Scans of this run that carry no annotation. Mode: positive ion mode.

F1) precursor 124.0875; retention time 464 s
- 84.0538: 2
- 124.0868: 100

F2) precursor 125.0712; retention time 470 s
- 82.9818: 100
- 83.0595: 49
- 84.9596: 100
- 92.9491: 54
- 102.9515: 72
- 107.0573: 46
- 115.9657: 51

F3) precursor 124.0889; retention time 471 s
- 82.0491: 3
- 83.0492: 3
- 84.0429: 2
- 115.9666: 3
- 124.0868: 100

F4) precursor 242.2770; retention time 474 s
- 156.0821: 67
- 173.9927: 100
- 198.1007: 63
- 213.9784: 93

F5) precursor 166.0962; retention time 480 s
- 84.0470: 9
- 124.0862: 87
- 125.0766: 6
- 148.0888: 8
- 149.0823: 6
- 166.0962: 100

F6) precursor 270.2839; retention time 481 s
- 83.0858: 9
- 97.1050: 7
- 137.0913: 6
- 213.1124: 5
- 241.8611: 5
- 258.1476: 6
- 270.2806: 100

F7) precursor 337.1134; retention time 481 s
- 80.9483: 58
- 140.0677: 69
- 169.0428: 100
- 184.8942: 56
- 200.9512: 56
- 212.0960: 44
- 242.8456: 67
- 318.2888: 61
- 322.1154: 44

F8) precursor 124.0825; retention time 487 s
- 84.0435: 100
- 84.0589: 55
- 107.0643: 90
- 116.9733: 61

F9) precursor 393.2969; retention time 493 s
- 88.0368: 6
- 90.9783: 10
- 121.0263: 13
- 124.1182: 8
- 149.0242: 100
- 150.0234: 10
- 151.1465: 8
- 167.0184: 7
- 167.0360: 8
- 168.0303: 10
- 256.9647: 6
- 391.1525: 7
- 391.2800: 7
- 393.2965: 53

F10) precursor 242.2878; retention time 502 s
- 85.0978: 14
- 161.0851: 5
- 184.8952: 7
- 206.1398: 5
- 228.8961: 7
- 242.2839: 100

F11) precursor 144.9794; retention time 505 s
- 121.9654: 100
- 122.9621: 7
- 131.9602: 30
- 144.9803: 26

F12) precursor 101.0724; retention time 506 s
- 100.0538: 3
- 100.1071: 11
- 101.0341: 3
- 101.0709: 100

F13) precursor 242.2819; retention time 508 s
- 85.0999: 7
- 99.0804: 9
- 99.1158: 5
- 135.9870: 5
- 143.9669: 5
- 149.1378: 5
- 211.0527: 6
- 233.9044: 6
- 242.2835: 100

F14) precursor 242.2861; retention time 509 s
- 85.0987: 52
- 109.1013: 57
- 184.8884: 100

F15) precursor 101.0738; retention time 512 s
- 83.0899: 10
- 90.9446: 7
- 98.0051: 8
- 101.0700: 100

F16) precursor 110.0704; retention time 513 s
- 78.9978: 10
- 88.0049: 26
- 97.0093: 100
- 106.0150: 80
- 107.0150: 13
- 110.0682: 76

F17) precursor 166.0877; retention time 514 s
- 80.9475: 4
- 84.0436: 4
- 122.0684: 4
- 123.0912: 4
- 124.0862: 100
- 125.0763: 14
- 126.0680: 3
- 126.1014: 5
- 138.0785: 5
- 147.0019: 4
- 148.0693: 11
- 148.0881: 6
- 149.0251: 7

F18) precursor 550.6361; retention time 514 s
- 113.0625: 15
- 140.9638: 18
- 190.8966: 17
- 258.1864: 27
- 282.2868: 21
- 287.3175: 17
- 296.3256: 17
- 297.2664: 17
- 298.3481: 100
- 346.7920: 17
- 415.8427: 18
- 506.6740: 17
- 531.8513: 18
- 549.1014: 16

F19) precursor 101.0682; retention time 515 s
- 83.0858: 12
- 89.0016: 8
- 98.0108: 6
- 101.0712: 100

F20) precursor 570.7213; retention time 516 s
- 81.0327: 14
- 102.0189: 13
- 123.1161: 12
- 184.8846: 21
- 282.2828: 27
- 300.2921: 20
- 412.7619: 13
- 447.7090: 24
- 546.0038: 17
- 563.7313: 17
- 567.3896: 14
- 568.3556: 14
- 568.5838: 17
- 570.7195: 100

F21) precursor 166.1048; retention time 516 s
- 83.0593: 10
- 99.0533: 9
- 107.0592: 18
- 121.0671: 12
- 124.0871: 100
- 124.9257: 15
- 125.0838: 24
- 148.0739: 11
- 148.0957: 7
- 149.0702: 17
- 149.1084: 19

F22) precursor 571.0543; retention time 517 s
- 81.0309: 11
- 117.0885: 6
- 157.1034: 6
- 170.0195: 6
- 207.1435: 6
- 226.9501: 8
- 267.1782: 8
- 274.1964: 5
- 284.8064: 7
- 313.2086: 6
- 326.2300: 5
- 531.2442: 8
- 568.5565: 13
- 571.0563: 100

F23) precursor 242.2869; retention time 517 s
- 84.0505: 5
- 84.9440: 6
- 85.1015: 17
- 133.9795: 7
- 175.0018: 6
- 182.8910: 6
- 184.8869: 19
- 186.1000: 6
- 197.1205: 9
- 199.0610: 6
- 202.8582: 8
- 210.8893: 8
- 242.2833: 100

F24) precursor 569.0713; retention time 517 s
- 81.0308: 70
- 117.0950: 82
- 158.9645: 57
- 162.9075: 73
- 198.9540: 50
- 215.1473: 100
- 287.0709: 58
- 301.3017: 60
- 312.3435: 57
- 352.8078: 88
- 353.7950: 55
- 456.3255: 68
- 494.3337: 82
- 567.4322: 52

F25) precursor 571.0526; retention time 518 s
- 81.0307: 6
- 90.9726: 5
- 137.1374: 4
- 186.1245: 6
- 233.1723: 6
- 244.8503: 4
- 273.6939: 4
- 285.8264: 4
- 302.2161: 7
- 406.7592: 4
- 467.0090: 4
- 568.5577: 6
- 569.5291: 5
- 571.0563: 100

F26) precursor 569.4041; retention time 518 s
- 89.0630: 41
- 108.0806: 25
- 175.1359: 59
- 186.1260: 34
- 215.1449: 27
- 217.1802: 28
- 226.9502: 48
- 233.1832: 27
- 263.1077: 26
- 282.2808: 100
- 284.8233: 29
- 351.7159: 26
- 389.2672: 25
- 426.3849: 27

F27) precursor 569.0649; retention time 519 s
- 117.0923: 68
- 184.8892: 100
- 186.1289: 88
- 200.9514: 97
- 205.0348: 52
- 226.9492: 74
- 244.1716: 100
- 282.2807: 90
- 283.2733: 72
- 284.8117: 57
- 309.3338: 54
- 311.3051: 54
- 352.7940: 74
- 549.5564: 55

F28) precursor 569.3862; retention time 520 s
- 149.0540: 38
- 157.1057: 46
- 215.1425: 39
- 216.1239: 38
- 228.8238: 40
- 239.0899: 46
- 240.8860: 44
- 282.2889: 100
- 296.9075: 40
- 302.8699: 38
- 310.3123: 47
- 311.2689: 40
- 401.7116: 39
- 438.2855: 39

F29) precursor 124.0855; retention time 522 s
- 83.0595: 2
- 96.0776: 1
- 124.0867: 100

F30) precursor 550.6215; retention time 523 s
- 117.0905: 26
- 157.1178: 22
- 163.0004: 25
- 166.1167: 20
- 186.1196: 23
- 190.9056: 25
- 226.9622: 20
- 298.3459: 100
- 299.3478: 27
- 312.9788: 22
- 389.2809: 22
- 470.3152: 21
- 544.7633: 20
- 548.6340: 22

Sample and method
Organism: Homo sapiens
Instrument: impact
Sample: extract: ethanol-water (9:1); material: feces; method: C18 reverse phase, ESI positive, Maxis Impact HD; time: day 12; clinical group: healthy
Data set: Malawi Legume Study
MassIVE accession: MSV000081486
